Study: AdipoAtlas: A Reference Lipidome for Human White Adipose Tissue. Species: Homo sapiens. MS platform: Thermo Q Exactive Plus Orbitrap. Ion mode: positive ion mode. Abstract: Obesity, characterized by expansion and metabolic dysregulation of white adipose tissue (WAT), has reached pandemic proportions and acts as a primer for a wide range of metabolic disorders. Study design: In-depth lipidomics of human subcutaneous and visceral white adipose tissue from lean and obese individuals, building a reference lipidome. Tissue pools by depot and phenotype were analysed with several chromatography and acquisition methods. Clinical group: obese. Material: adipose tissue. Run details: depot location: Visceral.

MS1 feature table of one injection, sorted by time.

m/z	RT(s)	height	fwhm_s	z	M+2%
238.180	30	4.7e6	2	-	-
281.186	30	2.9e6	3	-	-
156.138	31	6.6e7	2	1	-
198.185	31	4.7e7	5	1	-
170.154	31	3.9e7	2	1	-
143.154	31	3.9e7	2	-	-
184.170	31	3.5e7	2	1	-
225.160	31	3.3e7	3	-	-
172.133	31	3.3e7	2	-	-
212.201	31	3.1e7	3	1	-
226.216	31	2.5e7	3	1	-
173.129	31	2.3e7	2	-	-
186.149	31	1.9e7	2	-	-
195.149	31	1.9e7	3	-	-
239.175	31	1.9e7	2	-	-
157.170	31	1.8e7	2	-	-
197.165	31	1.8e7	3	-	-
214.180	31	1.7e7	2	-	-
240.232	31	1.7e7	3	-	-
187.144	31	1.6e7	2	-	-
157.134	31	1.5e7	3	-	-
139.123	31	1.5e7	3	-	-
169.134	31	1.4e7	3	-	-
200.164	31	1.4e7	2	-	-
211.180	31	1.4e7	3	-	-
185.165	31	1.3e7	2	-	-
144.138	31	1.3e7	3	-	-
183.149	31	1.3e7	2	-	-
209.165	31	1.3e7	2	-	-
227.175	31	1.3e7	3	-	-
171.149	31	1.3e7	4	-	-
155.118	31	1.3e7	3	-	-
239.212	31	1.3e7	2	-	-
228.196	31	1.3e7	3	-	-
199.180	31	1.3e7	3	-	-
225.196	31	1.2e7	2	-	-
201.160	31	1.2e7	3	-	-
253.191	31	1.2e7	2	-	-
215.175	31	1.2e7	2	-	-
224.176	31	1.2e7	3	-	-
255.207	31	1.2e7	2	1	-
213.160	31	1.2e7	3	-	-
241.191	31	1.2e7	3	-	-
141.139	31	1.2e7	2	-	-
254.248	31	1.2e7	2	-	-
168.150	31	1.2e7	2	-	-
171.186	31	1.2e7	2	-	-
153.102	31	1.1e7	3	-	-
267.207	31	1.1e7	2	-	-
181.133	31	1.1e7	2	-	-
238.191	31	1.1e7	3	-	-
242.186	31	1.1e7	2	-	-
223.180	31	1.0e7	3	-	-
158.154	31	1.0e7	4	-	-
170.190	31	1.0e7	2	-	-
237.196	31	9.8e6	2	-	-
141.102	31	9.7e6	3	-	-
199.144	31	9.7e6	2	-	-
153.139	31	9.6e6	2	-	-
167.118	31	9.6e6	3	-	-
210.160	31	9.5e6	2	-	-
242.211	31	9.3e6	3	-	-
269.222	31	9.1e6	2	-	-
213.196	31	9.1e6	3	-	-
154.123	31	9.0e6	2	-	-
172.170	31	8.9e6	2	-	-
196.170	31	8.8e6	3	-	-
173.165	31	8.4e6	2	-	-
253.227	31	8.3e6	2	-	-
154.134	31	8.2e6	2	-	-
281.222	31	8.2e6	2	-	-
167.154	31	8.1e6	2	-	-
185.128	31	8.1e6	3	-	-
182.165	31	8.1e6	2	-	-
280.202	31	8.1e6	2	-	-
229.191	31	8.1e6	3	-	-
212.176	31	8.0e6	2	-	-
168.138	31	8.0e6	2	-	-
266.186	31	7.9e6	3	-	-
254.186	31	7.9e6	3	-	-
182.154	31	7.9e6	2	-	-
196.144	31	7.8e6	3	-	-
251.212	31	7.8e6	2	-	-
198.160	31	7.8e6	2	-	-
256.227	31	7.7e6	2	-	-
155.154	31	7.7e6	2	-	-
283.238	31	7.7e6	2	-	-
184.206	31	7.7e6	3	-	-
185.201	31	7.6e6	2	-	-
186.185	31	7.6e6	2	-	-
169.170	31	7.4e6	2	-	-
211.144	31	7.4e6	3	-	-
210.185	31	7.4e6	2	-	-
252.207	31	7.3e6	3	-	-
295.238	31	7.2e6	2	-	-
181.170	31	7.1e6	2	-	-
268.202	31	7.1e6	3	-	-
198.222	31	7.1e6	2	-	-
266.223	31	7.0e6	2	-	-
294.218	31	6.9e6	3	-	-
194.165	31	6.9e6	2	-	-
224.201	31	6.8e6	2	-	-
256.191	31	6.8e6	2	-	-
267.243	31	6.8e6	2	-	-
243.207	31	6.7e6	3	-	-
250.191	31	6.7e6	3	-	-
236.176	31	6.7e6	3	-	-
282.218	31	6.6e6	3	-	-
226.180	31	6.6e6	2	-	-
264.207	31	6.6e6	3	-	-
270.206	31	6.5e6	2	-	-
265.227	31	6.4e6	2	-	-
242.175	31	6.4e6	2	-	-
180.150	31	6.4e6	2	-	-
208.181	31	6.4e6	2	-	-
268.263	31	6.4e6	2	-	-
270.243	31	6.4e6	2	-	-
196.181	31	6.4e6	2	-	-
183.186	31	6.2e6	2	-	-
308.233	31	6.2e6	2	-	-
222.160	31	6.1e6	3	-	-
240.171	31	6.1e6	3	-	-
198.149	31	6.1e6	2	-	-
137.107	31	6.0e6	3	-	-
238.216	31	6.0e6	2	-	-
203.139	31	6.0e6	2	-	-
296.233	31	5.9e6	3	-	-
256.202	31	5.9e6	2	-	-
251.175	31	5.9e6	2	-	-
200.201	31	5.9e6	2	-	-
280.238	31	5.8e6	2	-	-
184.144	31	5.8e6	3	-	-
252.171	31	5.8e6	3	-	-
284.222	31	5.7e6	2	-	-
195.186	31	5.7e6	2	-	-
278.223	31	5.6e6	3	-	-
171.113	31	5.6e6	3	-	-
197.201	31	5.6e6	2	-	-
297.254	31	5.5e6	2	-	-
240.196	31	5.5e6	3	-	-
187.180	31	5.4e6	2	-	-
281.259	31	5.4e6	3	-	-
309.253	31	5.4e6	3	-	-
297.217	31	5.4e6	2	-	-
294.254	31	5.3e6	2	-	-
322.249	31	5.3e6	3	-	-
265.191	31	5.2e6	2	-	-
241.227	31	5.2e6	2	-	-
310.249	31	5.1e6	2	-	-
257.222	31	5.1e6	3	-	-
336.264	31	5.1e6	2	-	-
199.217	31	5.1e6	2	-	-
279.207	31	5.1e6	2	-	-
257.186	31	5.0e6	3	-	-
214.216	31	5.0e6	2	-	-
264.171	31	5.0e6	2	-	-
279.243	31	5.0e6	3	-	-
292.202	31	5.0e6	2	-	-
182.129	31	5.0e6	3	-	-
223.144	31	4.9e6	2	-	-
283.202	31	4.9e6	2	-	-
293.222	31	4.9e6	3	-	-
311.233	31	4.9e6	2	-	-
254.211	31	4.9e6	2	-	-
244.191	31	4.9e6	3	-	-
158.118	31	4.8e6	3	-	-
252.232	31	4.8e6	2	-	-
151.123	31	4.8e6	3	-	-
285.217	31	4.8e6	3	-	-
306.217	31	4.8e6	2	-	-
236.212	31	4.7e6	3	-	-
324.264	31	4.7e6	2	-	-
237.160	31	4.7e6	3	-	-
248.176	31	4.6e6	3	-	-
292.238	31	4.5e6	3	-	-
184.133	31	4.5e6	2	-	-
223.217	31	4.5e6	2	-	-
212.237	31	4.5e6	2	-	-
230.175	31	4.5e6	3	-	-
180.138	31	4.5e6	2	-	-
278.186	31	4.5e6	2	-	-
235.180	31	4.4e6	2	-	-
352.259	31	4.4e6	2	-	-
206.165	31	4.4e6	2	-	-
209.201	31	4.4e6	2	-	-
306.254	31	4.3e6	2	-	-
210.196	31	4.3e6	2	-	-
299.233	31	4.2e6	3	-	-
271.238	31	4.2e6	3	-	-
262.191	31	4.2e6	3	-	-
311.269	31	4.2e6	3	-	-
323.269	31	4.2e6	2	-	-
282.279	31	4.2e6	3	-	-
252.196	31	4.2e6	2	-	-
271.201	31	4.1e6	3	-	-
249.196	31	4.1e6	2	-	-
270.217	31	4.1e6	3	-	-
254.223	31	4.1e6	3	-	-
211.217	31	4.0e6	2	-	-
269.186	31	4.0e6	3	-	-
